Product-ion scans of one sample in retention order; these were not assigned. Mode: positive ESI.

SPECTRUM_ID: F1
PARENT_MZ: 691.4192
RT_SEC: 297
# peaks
> 413.2666(100)
> 691.4169(48)
> 184.0731(38)
> 301.1415(33)
> 185.0755(7)

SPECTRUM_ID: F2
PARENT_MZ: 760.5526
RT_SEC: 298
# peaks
> 760.5502(100)
> 702.5049(51)
> 742.5447(23)
> 184.0726(14)
> 601.5212(13)
> 619.5294(10)

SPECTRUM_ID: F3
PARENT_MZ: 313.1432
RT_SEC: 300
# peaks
> 149.0230(100)
> 91.0540(81)
> 205.0835(31)
> 239.0692(15)
> 296.2031(12)
> 170.1137(5)
> 257.2530(3)
> 229.1522(3)
> 253.0584(2)
> 57.0825(2)

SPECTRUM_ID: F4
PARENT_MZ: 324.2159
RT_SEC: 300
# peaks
> 324.2149(100)
> 279.1615(50)
> 149.0224(34)
> 205.0844(22)
> 282.1641(9)
> 289.1585(6)
> 223.1048(5)
> 282.1496(5)
> 282.1916(5)
> 101.0625(2)
> 59.0520(2)

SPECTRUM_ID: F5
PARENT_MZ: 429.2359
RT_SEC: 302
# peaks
> 165.0898(100)
> 59.0664(30)
> 233.1464(20)
> 412.3336(13)
> 411.3683(13)

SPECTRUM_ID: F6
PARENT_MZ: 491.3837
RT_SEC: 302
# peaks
> 491.3895(100)
> 59.0638(31)
> 474.2692(9)
> 101.1039(6)
> 100.1168(1)
> 362.1907(1)

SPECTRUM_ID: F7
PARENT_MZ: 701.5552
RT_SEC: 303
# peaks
> 701.5475(100)
> 184.0723(34)
> 518.4194(5)
> 641.4587(5)
> 185.0704(4)
> 642.4031(4)
> 683.5491(3)
> 642.4622(2)
> 683.5930(2)
> 518.4739(2)
> 697.5256(1)
> 642.4318(1)
> 86.0930(1)
> 699.5419(1)

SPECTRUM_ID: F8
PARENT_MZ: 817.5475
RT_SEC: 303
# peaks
> 817.5479(100)
> 688.3949(39)
> 744.4568(20)
> 219.1732(14)
> 632.3361(12)
> 526.2927(10)
> 470.2281(6)
> 800.5184(6)
> 364.1874(4)
> 576.2677(4)
> 163.1107(3)
> 713.4957(3)
> 346.1791(2)
> 184.0723(2)

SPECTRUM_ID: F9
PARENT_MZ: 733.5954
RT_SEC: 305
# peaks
> 675.5419(100)
> 184.0732(26)
> 733.5913(22)

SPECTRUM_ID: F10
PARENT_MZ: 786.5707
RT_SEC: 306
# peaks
> 728.5230(100)
> 786.5753(65)
> 184.0731(16)
> 768.5505(3)
> 645.5498(3)

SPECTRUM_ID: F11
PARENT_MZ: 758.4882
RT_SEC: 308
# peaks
> 617.5128(100)
> 573.4865(75)
> 700.4905(56)
> 698.5375(34)
> 599.4963(33)
> 740.5141(26)
> 184.0725(19)
> 698.5101(19)
> 339.2918(14)
> 617.4584(13)
> 363.2867(13)
> 641.4138(12)
> 515.4658(7)
> 311.2629(7)

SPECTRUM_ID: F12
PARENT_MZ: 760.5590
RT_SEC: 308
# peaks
> 702.5080(100)
> 760.5535(70)
> 184.0725(16)
> 700.4883(8)
> 601.5171(5)
> 742.5340(3)
> 619.5205(3)

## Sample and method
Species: Homo sapiens
Sample: strain: HuH-7 Lok; time: 24 h; method: positive mode QTOF lipidomics; treatment: oleic acid 200 uM; medium: delipidated serum DMEM; genotype: GCKR wild-type overexpression; material: cultured hepatoma cells
Title: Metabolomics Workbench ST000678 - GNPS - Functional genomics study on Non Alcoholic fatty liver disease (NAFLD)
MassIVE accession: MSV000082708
